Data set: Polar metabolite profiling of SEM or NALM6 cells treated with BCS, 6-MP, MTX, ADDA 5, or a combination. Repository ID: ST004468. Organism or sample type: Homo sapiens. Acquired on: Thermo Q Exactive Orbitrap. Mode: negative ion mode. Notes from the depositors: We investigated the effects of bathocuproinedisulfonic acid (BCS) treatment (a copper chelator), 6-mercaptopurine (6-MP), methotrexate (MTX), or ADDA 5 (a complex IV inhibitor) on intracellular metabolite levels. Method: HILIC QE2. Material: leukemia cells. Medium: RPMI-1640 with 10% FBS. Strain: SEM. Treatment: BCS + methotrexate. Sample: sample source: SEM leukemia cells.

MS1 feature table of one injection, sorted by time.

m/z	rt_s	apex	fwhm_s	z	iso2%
74.991	631	1.5e5	12	-	-
437.019	632	1.4e6	13	1	-
228.997	632	1.2e6	15	1	-
424.026	632	1.8e6	12	-	-
201.005	632	9.7e5	18	1	-
438.982	632	5.4e5	10	-	-
72.993	632	5.0e5	18	-	-
166.016	632	4.4e5	16	-	-
422.989	632	2.8e5	15	1	-
456.993	632	2.7e5	11	-	-
205.000	632	1.7e5	41	-	-
75.026	632	1.7e5	13	-	-
602.987	633	7.1e5	3	1	-
260.993	633	3.1e5	3	-	-
364.991	633	3.0e5	4	-	-
382.063	633	2.7e5	3	-	-
338.073	633	2.7e5	3	-	-
426.938	633	2.3e5	3	-	-
393.049	633	1.7e5	3	-	-
135.031	634	1.8e6	4	-	-
138.987	634	8.6e5	6	-	-
416.040	634	5.5e5	12	1	-
276.987	634	3.6e5	3	-	-
155.001	634	3.4e5	6	-	-
325.078	634	2.9e5	10	-	-
596.073	634	1.6e5	19	1	-
312.094	634	1.4e5	9	-	-
453.994	635	3.4e5	12	-	-
574.091	635	2.8e5	12	-	-
598.103	635	1.7e5	10	-	-
459.000	636	2.9e5	12	1	-
261.109	636	2.5e5	10	-	-
229.012	636	2.1e5	10	-	-
242.031	636	1.9e5	19	-	-
96.009	636	1.4e5	41	-	-
154.982	638	3.2e5	15	-	-
467.045	638	2.2e5	13	-	-
129.093	638	1.4e5	31	-	-
602.988	639	6.2e5	3	1	-
426.938	639	3.4e5	3	-	-
260.993	639	2.8e5	3	-	-
364.991	639	2.5e5	3	-	-
382.063	639	2.3e5	4	-	-
276.987	639	2.1e5	3	-	-
232.047	639	2.0e5	19	-	-
80.965	639	6.4e5	221	-	-
138.987	639	4.3e5	6	-	-
86.025	639	2.8e5	16	-	-
229.987	639	2.7e5	4	-	-
482.082	639	2.5e5	14	1	-
156.014	639	1.6e5	499	-	-
333.059	641	1.2e6	12	1	-
172.026	641	2.5e5	27	-	-
343.042	641	1.4e5	36	-	-
323.062	642	7.2e5	18	1	-
259.022	644	8.6e5	14	-	-
162.042	644	1.4e5	22	-	-
421.099	644	1.4e5	15	-	-
407.083	645	2.3e5	21	-	-
116.984	645	1.8e5	41	-	-
166.055	645	1.7e5	28	-	-
337.042	645	1.4e5	21	-	-
351.094	647	2.9e5	49	-	-
578.960	647	1.9e6	22	1	14
392.016	647	1.4e6	19	-	-
362.005	647	8.0e5	9	-	-
335.976	647	4.5e5	23	1	-
348.026	647	3.1e5	13	-	-
198.987	647	2.7e5	16	-	-
178.008	647	2.1e5	10	-	-
239.078	647	1.9e5	12	-	-
264.072	647	1.5e5	24	-	-
385.026	647	1.4e5	12	-	-
165.068	647	1.3e5	31	-	-
349.022	648	1.3e6	13	-	-
394.031	648	8.2e5	11	-	-
376.021	648	6.2e5	11	-	-
365.054	648	4.3e5	10	1	-
333.027	648	3.8e5	9	1	-
257.981	648	2.0e6	3	1	16
361.022	648	1.1e6	7	1	-
396.961	648	8.7e5	4	-	-
125.026	648	5.0e5	15	-	-
141.021	648	4.1e5	16	-	-
382.063	648	3.5e5	3	-	-
307.989	648	2.8e5	3	-	-
292.067	648	2.7e5	18	1	-
360.026	648	2.6e5	7	-	-
369.031	648	2.5e5	10	-	-
396.971	648	2.5e5	6	-	-
229.987	648	2.2e5	3	-	-
107.024	648	2.1e5	15	-	-
276.987	648	1.9e5	4	-	-
105.024	648	1.7e5	10	-	-
321.027	648	1.6e5	22	-	-
215.033	648	1.5e5	10	-	-
245.078	648	1.4e5	12	-	-
243.062	650	1.5e6	13	-	-
319.012	650	1.2e6	9	1	4
106.024	650	7.3e5	15	-	-
318.015	650	3.5e5	9	-	-
379.966	650	3.3e5	22	-	-
453.089	650	2.9e5	18	-	-
193.036	650	2.2e5	15	-	-
203.001	650	2.0e5	15	-	-
139.053	650	2.0e5	16	-	-
359.007	650	1.8e5	12	-	-
275.022	650	1.8e5	6	-	-
201.038	650	1.7e5	12	-	-
105.017	650	1.6e5	15	-	-
445.053	651	2.4e5	10	-	-
290.099	651	1.8e5	19	-	-
247.027	651	1.8e5	10	-	-
553.080	651	1.7e5	18	-	-
96.970	651	2.1e6	35	-	-
78.959	651	4.9e5	19	-	-
350.073	651	3.6e5	16	-	-
183.042	651	3.1e5	15	-	-
242.055	651	3.0e5	13	-	-
476.048	651	1.9e5	12	1	-
367.040	651	1.6e5	10	-	-
159.031	651	1.6e5	21	-	-
131.017	651	1.5e5	12	-	-
182.034	651	1.5e5	13	-	-
229.036	651	1.3e5	20	-	-
345.058	653	2.1e6	12	1	3
213.052	653	3.3e5	18	-	-
121.042	653	2.7e5	27	-	-
109.042	653	2.0e5	62	-	-
244.066	653	1.4e5	13	-	-
356.063	654	3.1e5	11	1	-
192.052	654	1.6e6	10	-	-
289.033	654	1.1e6	16	-	-
168.992	654	4.6e5	12	-	-
236.042	654	2.9e5	10	-	-
322.078	654	2.8e5	18	-	-
134.047	654	2.4e5	9	-	-
465.089	655	1.4e6	13	1	4
283.057	655	2.0e5	12	-	-
170.995	656	7.9e5	10	-	-
365.037	656	4.3e5	12	1	-
76.970	656	3.8e5	149	-	-
257.042	656	1.8e5	15	-	-
206.031	656	1.7e5	24	-	-
295.055	656	1.6e5	13	-	-
266.088	657	1.1e6	10	1	-
338.073	657	8.0e5	13	1	-
88.988	657	7.2e5	37	-	-
155.001	657	3.2e5	40	-	-
389.017	659	3.4e5	8	1	-
118.016	659	2.9e5	16	-	-
74.025	659	2.9e5	18	-	-
452.049	659	2.1e5	13	-	-
146.011	659	2.0e5	12	-	-
149.010	659	1.9e5	13	-	-
218.031	659	1.8e5	10	-	-
537.054	659	1.7e5	7	-	-
333.046	659	1.4e5	25	-	-
366.087	660	3.7e5	13	-	-
361.041	660	2.1e5	14	-	-
426.982	660	1.6e5	11	-	-
306.083	660	1.5e5	16	-	-
440.998	662	1.9e5	10	-	-
535.037	662	1.7e5	11	-	-
332.063	663	1.1e6	15	1	-
100.040	663	4.9e5	115	-	-
208.047	663	3.5e5	15	-	-
438.022	663	2.5e5	22	-	-
237.026	663	2.2e5	17	-	-
497.056	663	2.1e5	11	1	-
422.787	663	1.6e5	6	-	-
422.985	663	1.6e5	23	-	-
135.025	665	1.4e6	9	-	-
134.989	665	1.0e6	7	-	-
135.023	665	6.2e5	7	-	-
273.025	665	3.0e5	17	-	-
171.031	665	1.9e5	13	-	-
185.113	665	1.8e5	46	-	-
380.036	666	1.6e5	14	-	-
135.035	666	1.5e6	18	-	-
88.988	666	1.5e6	19	-	-
529.956	666	1.1e6	16	-	-
545.968	666	4.9e5	16	-	-
567.054	666	2.7e5	11	-	-
393.905	666	2.4e5	10	-	-
573.107	666	1.8e5	13	1	-
563.935	666	1.4e5	13	-	-
516.974	667	1.9e5	11	2	-
134.049	668	1.7e6	16	-	-
438.982	668	1.5e6	13	1	5
647.006	668	8.9e5	10	1	8
72.993	668	7.2e5	18	-	-
534.970	668	6.4e5	15	-	-
99.009	668	6.3e5	4	-	-
278.057	668	2.6e5	19	-	-
158.926	668	2.4e5	16	-	-
228.984	668	2.0e5	8	-	-
447.992	668	1.9e5	13	-	-
423.257	668	1.9e5	9	-	-
105.758	668	1.9e5	21	-	-
